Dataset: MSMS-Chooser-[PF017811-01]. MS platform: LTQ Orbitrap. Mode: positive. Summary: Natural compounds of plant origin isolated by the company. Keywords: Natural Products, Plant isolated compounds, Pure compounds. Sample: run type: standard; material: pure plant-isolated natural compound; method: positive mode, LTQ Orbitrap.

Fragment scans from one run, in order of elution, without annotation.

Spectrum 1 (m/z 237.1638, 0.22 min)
55.9351 (37), 61.0114 (3), 90.9479 (3), 118.9250 (5), 151.9581 (3), 169.9329 (10), 183.9119 (36), 185.9276 (5), 195.9488 (6), 196.9566 (3), 201.9225 (24), 203.9382 (14), 213.9225 (100), 213.9568 (4), 214.9227 (3), 219.9338 (8), 231.9328 (20)

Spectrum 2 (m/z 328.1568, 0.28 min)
61.0113 (8), 79.0217 (7), 82.0259 (4), 91.1232 (28), 92.0044 (7), 108.9374 (4), 111.1452 (4), 142.0533 (14), 187.1109 (100), 229.2797 (5)

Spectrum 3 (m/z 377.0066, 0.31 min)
56.9655 (11), 70.9809 (15), 88.9912 (4), 134.9784 (74), 148.9940 (13), 152.9891 (43), 167.0047 (47), 170.9997 (6), 185.0152 (9), 196.9598 (4), 200.9744 (3), 212.9923 (100), 227.0079 (3), 231.0031 (8), 245.0194 (3), 298.9921 (11)

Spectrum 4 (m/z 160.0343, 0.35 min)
63.9983 (4), 65.9940 (5), 79.0216 (74), 80.0208 (21), 80.0250 (66), 81.0174 (100), 82.0206 (67)

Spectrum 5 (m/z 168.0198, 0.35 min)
61.0112 (21), 62.0191 (10), 62.9905 (66), 78.0138 (100), 79.0215 (36), 80.0096 (7), 99.0112 (6), 108.0163 (39), 114.9859 (16), 123.9912 (15), 129.0124 (8), 134.9197 (6), 134.9559 (45), 138.0179 (22), 144.9876 (22), 145.9853 (5), 150.9509 (40), 152.9664 (24)

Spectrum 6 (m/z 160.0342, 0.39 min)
63.9984 (4), 65.9941 (5), 79.0216 (72), 80.0208 (23), 80.0249 (66), 81.0173 (100), 82.0206 (63)

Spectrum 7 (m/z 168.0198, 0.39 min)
61.0113 (22), 62.0191 (11), 62.9905 (67), 78.0138 (100), 79.0216 (37), 80.0096 (7), 99.0112 (8), 108.0164 (45), 114.9859 (16), 123.9912 (15), 129.0126 (8), 134.9196 (7), 134.9559 (44), 138.0179 (25), 144.9876 (21), 145.9857 (7), 150.9508 (44), 152.9665 (25)

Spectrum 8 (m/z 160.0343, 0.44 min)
63.9983 (4), 65.9940 (5), 79.0216 (76), 80.0208 (22), 80.0250 (63), 81.0174 (100), 82.0206 (65)

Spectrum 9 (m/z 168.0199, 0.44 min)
61.0113 (22), 62.0191 (10), 62.9905 (67), 78.0138 (100), 79.0216 (38), 80.0095 (8), 99.0111 (6), 108.0164 (38), 114.9860 (17), 123.9912 (16), 129.0127 (7), 134.9195 (6), 134.9559 (45), 138.0180 (24), 144.9876 (25), 145.9854 (6), 150.9509 (42), 152.9665 (25)

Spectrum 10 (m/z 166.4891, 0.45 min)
61.0113 (24), 62.0191 (19), 62.9905 (56), 78.0138 (100), 79.0216 (52), 113.9883 (11), 114.9858 (16), 122.9931 (8), 123.9913 (11), 124.9896 (9), 132.9606 (23), 134.9558 (13), 143.9901 (12), 144.9878 (15), 148.9555 (25), 150.9512 (17), 150.9710 (15), 152.9665 (9)

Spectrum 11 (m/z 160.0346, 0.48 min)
63.9985 (4), 65.9942 (5), 79.0218 (78), 80.0210 (22), 80.0251 (68), 81.0175 (100), 82.0208 (67)

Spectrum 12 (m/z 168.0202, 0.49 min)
61.0114 (20), 62.0192 (9), 62.9906 (60), 78.0139 (100), 79.0217 (34), 80.0097 (6), 90.9480 (4), 108.0166 (29), 114.9862 (19), 123.9915 (14), 129.0127 (6), 134.9198 (6), 134.9561 (41), 138.0182 (19), 144.9879 (23), 145.9857 (6), 150.9511 (39), 152.9667 (24)

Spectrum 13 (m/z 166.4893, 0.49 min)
61.0113 (22), 62.0192 (14), 62.9906 (60), 78.0139 (100), 79.0217 (46), 113.9885 (14), 114.9863 (10), 122.9939 (8), 123.9914 (11), 124.9902 (7), 132.9608 (22), 134.9198 (6), 134.9563 (15), 143.9903 (24), 148.9554 (21), 150.9515 (24), 150.9714 (15), 152.9665 (12)

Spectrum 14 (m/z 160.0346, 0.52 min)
63.9984 (4), 65.9942 (5), 79.0217 (77), 80.0209 (23), 80.0251 (65), 81.0175 (100), 82.0208 (67)

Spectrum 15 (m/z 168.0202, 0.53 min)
61.0114 (23), 62.0192 (10), 62.9906 (66), 78.0139 (100), 79.0217 (39), 80.0096 (7), 99.0113 (6), 108.0165 (33), 114.9861 (16), 123.9914 (15), 129.0126 (6), 134.9197 (6), 134.9560 (45), 138.0182 (18), 144.9878 (21), 145.9856 (7), 150.9511 (42), 152.9666 (24)

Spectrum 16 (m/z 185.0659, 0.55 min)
61.0112 (5), 62.0190 (13), 62.9904 (11), 65.0061 (76), 78.0137 (30), 79.0215 (35), 107.0524 (100), 114.9859 (7), 115.9838 (8), 123.9910 (6), 124.9910 (22), 144.9874 (5), 145.9866 (16), 150.9507 (6), 153.9591 (17), 154.9928 (10), 168.9615 (7), 170.9622 (5)

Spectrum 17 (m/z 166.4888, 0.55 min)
61.0112 (17), 62.0191 (15), 62.9904 (54), 78.0137 (100), 79.0215 (43), 88.9530 (5), 113.9881 (10), 114.9858 (8), 122.9934 (6), 124.9902 (10), 132.9603 (24), 134.9560 (15), 143.9894 (15), 144.9875 (6), 148.9554 (24), 150.9510 (13), 150.9711 (14), 152.9664 (10)

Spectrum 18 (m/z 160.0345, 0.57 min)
63.9982 (4), 65.9940 (4), 79.0215 (73), 80.0207 (20), 80.0249 (63), 81.0173 (100), 82.0205 (63)

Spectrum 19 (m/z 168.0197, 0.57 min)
61.0114 (23), 62.0192 (10), 62.9906 (64), 64.9865 (5), 78.0139 (100), 79.0217 (37), 80.0097 (7), 108.0166 (33), 114.9862 (20), 123.9915 (15), 129.0128 (7), 134.9198 (6), 134.9562 (44), 138.0182 (18), 144.9879 (23), 145.9856 (7), 150.9512 (41), 152.9668 (25)

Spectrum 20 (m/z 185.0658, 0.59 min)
65.0060 (32), 78.0136 (8), 79.0214 (14), 107.0522 (100), 124.9909 (5), 145.9864 (4), 153.9586 (4), 154.9929 (4)

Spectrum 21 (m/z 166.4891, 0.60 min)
61.0112 (18), 62.0192 (17), 62.9906 (56), 78.0138 (100), 79.0216 (50), 113.9886 (11), 114.9859 (17), 122.9936 (11), 123.9914 (13), 124.9901 (9), 132.9608 (29), 134.9556 (17), 143.9897 (17), 144.9876 (14), 148.9555 (24), 150.9514 (16), 150.9713 (15), 152.9661 (9)

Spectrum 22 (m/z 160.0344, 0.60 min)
63.9984 (4), 65.9941 (5), 79.0217 (76), 80.0209 (22), 80.0251 (66), 81.0174 (100), 82.0207 (63)

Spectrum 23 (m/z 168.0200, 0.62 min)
61.0113 (22), 62.0191 (9), 62.9905 (58), 78.0138 (100), 79.0216 (33), 80.0096 (6), 90.9480 (4), 108.0164 (31), 114.9860 (16), 123.9913 (15), 131.0070 (4), 134.9196 (5), 134.9559 (40), 138.0180 (21), 144.9876 (21), 145.9855 (6), 150.9509 (41), 152.9665 (24)

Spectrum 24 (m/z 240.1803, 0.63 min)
84.9601 (93), 102.9704 (9), 162.9735 (46), 180.9840 (100), 198.9946 (13), 203.9999 (4)

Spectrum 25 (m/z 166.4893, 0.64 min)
61.0112 (17), 62.0191 (24), 62.9906 (52), 78.0138 (100), 79.0216 (48), 113.9882 (11), 114.9860 (8), 122.9937 (8), 123.9911 (18), 124.9899 (14), 132.9608 (23), 134.9560 (11), 143.9903 (26), 144.9879 (7), 148.9557 (20), 150.9514 (17), 150.9710 (13), 152.9669 (9)

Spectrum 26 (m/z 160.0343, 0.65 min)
63.9984 (4), 65.9941 (5), 79.0217 (75), 80.0210 (18), 80.0251 (66), 81.0175 (100), 82.0208 (64)

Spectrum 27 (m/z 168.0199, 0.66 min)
61.0113 (21), 62.0191 (11), 62.9906 (63), 72.9376 (5), 78.0138 (100), 79.0216 (36), 80.0096 (6), 108.0165 (37), 114.9860 (16), 123.9913 (20), 129.0125 (6), 134.9198 (5), 134.9560 (44), 138.0181 (20), 144.9878 (24), 145.9856 (6), 150.9510 (39), 152.9666 (24)

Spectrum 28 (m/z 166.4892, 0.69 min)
61.0114 (22), 62.0190 (13), 62.9906 (61), 78.0138 (100), 79.0216 (45), 113.9885 (7), 114.9858 (14), 122.9935 (8), 123.9913 (7), 124.9899 (6), 132.9607 (23), 134.9560 (21), 143.9904 (14), 144.9878 (13), 148.9556 (21), 150.9509 (21), 150.9712 (12), 152.9665 (12)

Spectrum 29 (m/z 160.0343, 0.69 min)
63.9983 (4), 65.9940 (4), 79.0216 (74), 80.0208 (21), 80.0250 (64), 81.0173 (100), 82.0206 (64)

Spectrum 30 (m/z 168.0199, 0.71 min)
61.0112 (24), 62.0190 (9), 62.9904 (62), 72.9375 (5), 78.0137 (100), 79.0215 (38), 80.0094 (6), 90.9478 (5), 108.0163 (39), 114.9858 (15), 123.9911 (15), 129.0127 (6), 134.9557 (42), 138.0177 (20), 144.9874 (23), 145.9853 (7), 150.9507 (44), 152.9663 (24)

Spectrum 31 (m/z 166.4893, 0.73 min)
61.0113 (22), 62.0191 (19), 62.9906 (57), 78.0139 (100), 79.0217 (50), 88.9526 (9), 114.9860 (8), 115.9844 (7), 123.9912 (14), 124.9910 (11), 132.9611 (23), 134.9562 (10), 143.9899 (12), 144.9877 (9), 148.9559 (29), 150.9509 (16), 150.9712 (15), 152.9665 (9)

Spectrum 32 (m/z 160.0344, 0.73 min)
63.9983 (3), 65.9941 (4), 79.0216 (80), 80.0208 (22), 80.0250 (66), 81.0174 (100), 82.0207 (70)

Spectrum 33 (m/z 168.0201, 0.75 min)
61.0114 (22), 62.0191 (8), 62.9906 (65), 78.0139 (100), 79.0216 (35), 80.0096 (6), 99.0113 (5), 108.0165 (38), 114.9860 (15), 123.9914 (14), 129.0124 (6), 134.9197 (7), 134.9561 (44), 138.0181 (23), 144.9878 (26), 145.9855 (7), 150.9511 (42), 152.9666 (24)

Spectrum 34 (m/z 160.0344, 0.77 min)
63.9982 (4), 65.9940 (5), 79.0215 (72), 80.0208 (19), 80.0249 (59), 81.0173 (100), 82.0206 (62)

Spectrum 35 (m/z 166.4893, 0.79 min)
61.0113 (19), 62.0191 (16), 62.9906 (55), 78.0139 (100), 79.0217 (45), 88.9530 (7), 113.9886 (9), 114.9861 (13), 115.9838 (12), 122.9939 (8), 123.9913 (13), 124.9908 (12), 132.9607 (22), 134.9561 (17), 143.9899 (17), 148.9556 (24), 150.9510 (19), 150.9711 (10)

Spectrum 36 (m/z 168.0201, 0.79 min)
61.0113 (22), 62.0191 (9), 62.9905 (63), 78.0138 (100), 79.0215 (34), 80.0095 (7), 108.0164 (39), 114.9858 (13), 123.9913 (17), 129.0127 (7), 131.0070 (6), 134.9200 (5), 134.9559 (38), 138.0180 (24), 144.9876 (24), 145.9854 (8), 150.9508 (40), 152.9664 (26)

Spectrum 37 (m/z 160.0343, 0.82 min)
63.9983 (4), 65.9941 (4), 79.0216 (73), 80.0208 (22), 80.0250 (63), 81.0173 (100), 82.0206 (63)

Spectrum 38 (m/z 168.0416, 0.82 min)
61.0112 (21), 62.0191 (10), 62.9905 (67), 78.0138 (100), 79.0216 (36), 80.0094 (6), 99.0111 (6), 108.0164 (39), 114.9860 (17), 123.9912 (16), 129.0126 (8), 134.9193 (6), 134.9559 (40), 138.0179 (21), 144.9877 (22), 145.9853 (7), 150.9509 (39), 152.9665 (25)

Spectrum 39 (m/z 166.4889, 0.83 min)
61.0111 (22), 62.0190 (24), 62.9904 (55), 78.0137 (100), 79.0215 (51), 113.9882 (10), 114.9859 (17), 122.9933 (10), 123.9911 (11), 124.9900 (11), 132.9607 (16), 134.9559 (18), 143.9896 (15), 144.9876 (13), 145.9854 (10), 148.9553 (20), 150.9512 (25), 150.9712 (17)

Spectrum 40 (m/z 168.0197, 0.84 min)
61.0112 (21), 62.0191 (10), 62.9905 (62), 78.0137 (100), 79.0214 (37), 80.0095 (7), 90.9477 (5), 108.0163 (50), 114.9858 (18), 123.9911 (17), 129.0124 (8), 134.9196 (6), 134.9558 (43), 138.0179 (25), 144.9875 (25), 145.9850 (5), 150.9508 (43), 152.9663 (27)

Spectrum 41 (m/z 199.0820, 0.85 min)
57.0706 (13), 65.0062 (100), 74.0969 (5), 79.0215 (3), 121.0681 (84)

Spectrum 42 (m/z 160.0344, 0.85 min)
63.9984 (4), 65.9942 (4), 79.0217 (73), 80.0209 (21), 80.0250 (66), 81.0174 (100), 82.0207 (63)

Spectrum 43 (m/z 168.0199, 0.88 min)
61.0113 (21), 62.0191 (9), 62.9905 (65), 78.0138 (100), 79.0216 (38), 80.0097 (7), 99.0113 (7), 108.0164 (47), 114.9859 (16), 123.9913 (15), 131.0069 (6), 134.9195 (7), 134.9559 (41), 138.0180 (27), 144.9877 (21), 145.9854 (7), 150.9509 (41), 152.9664 (24)

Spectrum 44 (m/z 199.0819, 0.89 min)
57.0706 (34), 65.0062 (26), 79.0216 (4), 121.0681 (100)

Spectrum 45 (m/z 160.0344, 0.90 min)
63.9985 (4), 65.9941 (4), 79.0217 (76), 80.0209 (23), 80.0250 (64), 81.0174 (100), 82.0207 (65), 118.0015 (4)

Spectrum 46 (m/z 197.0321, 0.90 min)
56.9655 (16), 57.0706 (55), 79.0215 (21), 102.9527 (8), 107.0001 (32), 116.0051 (100), 119.9189 (12), 128.0233 (18), 134.9790 (12), 137.0013 (8), 137.0289 (85), 138.9991 (6), 146.0071 (8), 146.0341 (23), 152.9883 (6), 158.0252 (16), 167.0304 (56), 180.9666 (33)

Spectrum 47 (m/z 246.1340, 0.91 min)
71.9297 (6), 79.0216 (9), 101.0031 (8), 102.9477 (6), 134.9194 (30), 139.0753 (8), 141.0906 (11), 149.9427 (7), 150.9510 (7), 152.9301 (9), 154.0857 (11), 167.9540 (36), 168.1018 (26), 168.9908 (8), 185.9639 (100), 186.9277 (13), 187.0012 (17), 196.0962 (9)

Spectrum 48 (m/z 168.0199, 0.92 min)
61.0112 (26), 62.0190 (13), 62.9905 (66), 78.0137 (100), 79.0215 (41), 80.0094 (6), 99.0112 (7), 108.0163 (43), 114.9860 (17), 123.9913 (16), 129.0125 (7), 131.0065 (7), 134.9558 (45), 138.0179 (28), 144.9875 (29), 145.9856 (6), 150.9508 (42), 152.9664 (24)

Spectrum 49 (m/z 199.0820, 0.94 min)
57.0706 (37), 65.0062 (16), 79.0217 (4), 121.0681 (100)

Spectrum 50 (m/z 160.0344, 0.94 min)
63.9984 (4), 65.9941 (5), 79.0216 (79), 80.0209 (23), 80.0250 (68), 81.0174 (100), 82.0207 (67)

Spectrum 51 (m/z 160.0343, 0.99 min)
63.9984 (4), 65.9942 (3), 79.0217 (72), 80.0209 (21), 80.0250 (62), 81.0174 (100), 82.0207 (61), 118.0016 (4)

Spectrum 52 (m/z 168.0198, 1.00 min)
61.0113 (22), 62.0191 (9), 62.9905 (63), 78.0138 (100), 79.0216 (42), 80.0096 (8), 108.0165 (52), 114.9861 (14), 123.9913 (13), 129.0125 (7), 131.0070 (5), 134.9195 (6), 134.9560 (40), 138.0181 (30), 144.9878 (23), 145.9858 (6), 150.9509 (40), 152.9664 (25)

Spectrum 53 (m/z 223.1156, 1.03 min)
55.9350 (6), 61.0112 (12), 62.0191 (67), 66.9078 (4), 71.9298 (10), 75.0445 (33), 76.0477 (12), 84.9599 (11), 90.9477 (4), 118.9243 (4), 134.9561 (6), 149.0786 (9), 162.9981 (4), 163.0946 (5), 223.1156 (100)

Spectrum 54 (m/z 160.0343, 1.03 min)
63.9983 (4), 65.9940 (5), 79.0216 (75), 80.0208 (22), 80.0249 (64), 81.0173 (100), 82.0206 (64), 118.0013 (5)

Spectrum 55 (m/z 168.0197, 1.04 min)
61.0113 (23), 62.0192 (9), 62.9906 (57), 78.0138 (100), 79.0216 (37), 80.0096 (7), 99.0115 (6), 108.0165 (51), 114.9861 (15), 123.9914 (16), 129.0125 (7), 131.0067 (5), 134.9196 (8), 134.9560 (41), 138.0181 (29), 144.9877 (25), 150.9510 (43), 152.9666 (22)

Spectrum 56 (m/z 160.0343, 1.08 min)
63.9984 (5), 65.9941 (5), 79.0217 (77), 80.0209 (23), 80.0251 (68), 81.0174 (100), 82.0207 (65), 118.0015 (3)

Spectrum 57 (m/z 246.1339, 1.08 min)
79.0216 (7), 88.9529 (6), 134.9195 (18), 149.9433 (5), 150.9509 (5), 152.9307 (8), 159.0067 (5), 167.9538 (32), 168.9903 (9), 185.9644 (100), 186.9276 (8), 187.0013 (22)

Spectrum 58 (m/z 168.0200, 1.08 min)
61.0113 (24), 62.0190 (10), 62.9905 (60), 78.0138 (100), 79.0216 (37), 80.0097 (6), 99.0113 (9), 108.0164 (47), 114.9860 (18), 123.9913 (14), 129.0126 (9), 134.9195 (7), 134.9560 (41), 138.0180 (32), 144.9877 (24), 145.9858 (6), 150.9509 (36), 152.9665 (27)

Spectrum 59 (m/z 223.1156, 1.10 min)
52.0195 (4), 55.9350 (9), 61.0114 (21), 62.0191 (100), 71.9298 (8), 84.9600 (13), 90.9482 (8), 118.9246 (10), 134.9563 (12), 158.0309 (5), 161.0024 (9), 162.9980 (6), 179.9531 (13), 223.1154 (18)

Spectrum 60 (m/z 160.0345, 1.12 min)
63.9983 (3), 65.9941 (4), 79.0216 (72), 80.0208 (20), 80.0250 (59), 81.0174 (100), 82.0206 (63), 118.0015 (4)

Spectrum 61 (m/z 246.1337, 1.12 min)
79.0216 (7), 92.0097 (5), 101.0030 (5), 134.9197 (24), 149.9427 (7), 150.9505 (8), 152.9297 (9), 167.9536 (40), 185.9640 (100), 186.9278 (11), 187.0019 (9)

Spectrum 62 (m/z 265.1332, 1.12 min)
57.0823 (4), 62.0191 (7), 100.0644 (7), 101.0033 (7), 142.9507 (8), 186.9398 (11), 204.9655 (11), 237.1393 (6), 244.1011 (6), 265.1336 (100)

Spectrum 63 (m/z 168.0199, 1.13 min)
61.0113 (22), 62.0191 (11), 62.9905 (67), 78.0138 (100), 79.0216 (42), 80.0096 (8), 99.0113 (10), 108.0164 (57), 114.9859 (18), 123.9912 (18), 129.0130 (8), 134.9195 (10), 134.9560 (41), 138.0180 (33), 144.9877 (26), 145.9856 (6), 150.9508 (41), 152.9666 (25)

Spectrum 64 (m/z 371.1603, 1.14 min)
84.9600 (17), 146.0599 (7), 148.0390 (15), 158.9277 (17), 176.9384 (9), 186.9224 (15), 204.9322 (16), 214.9172 (23), 232.9276 (100), 250.9381 (74), 292.9311 (28), 310.9410 (27), 321.8611 (7), 341.1482 (19)

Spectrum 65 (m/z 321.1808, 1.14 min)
84.9600 (94), 86.9562 (8), 94.0402 (5), 102.9702 (6), 162.9734 (61), 164.9685 (28), 180.9840 (100), 181.9847 (6), 182.9794 (58), 198.9944 (15), 200.9894 (7), 240.9884 (16), 242.9826 (35), 267.1487 (7), 285.1595 (7), 303.1688 (5), 321.1814 (20)

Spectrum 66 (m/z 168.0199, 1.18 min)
61.0113 (22), 62.0191 (10), 62.9905 (62), 72.9376 (6), 78.0138 (100), 79.0216 (44), 99.0111 (7), 108.0165 (50), 114.9861 (15), 123.9914 (13), 129.0128 (6), 134.9200 (9), 134.9559 (43), 138.0181 (33), 144.9877 (26), 145.9855 (8), 150.9510 (36), 152.9665 (24)

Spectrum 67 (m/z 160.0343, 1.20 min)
63.9984 (4), 65.9940 (4), 79.0216 (73), 80.0209 (21), 80.0250 (63), 81.0174 (100), 82.0207 (64), 118.0016 (5)

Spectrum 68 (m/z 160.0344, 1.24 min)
63.9983 (3), 65.9939 (5), 79.0216 (69), 80.0208 (21), 80.0249 (61), 81.0173 (100), 82.0206 (64), 118.0015 (9)

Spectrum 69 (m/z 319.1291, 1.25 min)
84.9601 (58), 102.9703 (5), 162.9735 (64), 180.9840 (100), 198.9947 (12), 240.9873 (40)

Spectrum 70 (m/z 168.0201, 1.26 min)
61.0113 (24), 62.0191 (10), 62.9905 (60), 78.0137 (100), 79.0215 (47), 80.0095 (7), 99.0114 (9), 108.0164 (74), 114.9859 (18), 123.9911 (15), 129.0126 (10), 134.9192 (10), 134.9558 (45), 138.0179 (30), 144.9877 (32), 150.9507 (35), 152.9302 (8), 152.9664 (24)

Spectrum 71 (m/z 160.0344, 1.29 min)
63.9983 (5), 65.9940 (3), 79.0216 (78), 80.0209 (22), 80.0250 (64), 81.0174 (100), 82.0207 (59), 116.0051 (3), 118.0015 (9)

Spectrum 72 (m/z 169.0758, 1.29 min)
61.0112 (8), 62.0192 (2), 62.9904 (7), 78.0139 (13), 79.0216 (6), 80.0096 (8), 100.0098 (3), 108.0163 (14), 109.0151 (16), 130.0105 (4), 131.0067 (5), 134.9563 (6), 138.0181 (5), 139.0164 (10), 150.9506 (10), 155.8965 (3), 159.0062 (19), 169.0758 (100)

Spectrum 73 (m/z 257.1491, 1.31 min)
61.0112 (8), 72.9375 (3), 79.0216 (6), 89.9399 (9), 90.9477 (5), 134.9558 (93), 150.9508 (73), 152.9664 (45), 168.9613 (17), 178.9455 (69), 180.1019 (3), 196.9561 (100), 197.9575 (4), 207.1131 (4), 219.9719 (5), 257.1491 (39)

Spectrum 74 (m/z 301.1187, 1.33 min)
55.9351 (5), 61.0113 (7), 62.0191 (90), 71.9299 (8), 72.9375 (5), 83.0495 (10), 90.9478 (4), 105.9172 (4), 134.9194 (7), 151.9585 (6), 161.9433 (14), 178.9454 (5), 179.9536 (15), 180.9841 (4), 223.9433 (100), 241.9544 (14), 283.1076 (10), 301.1175 (5)
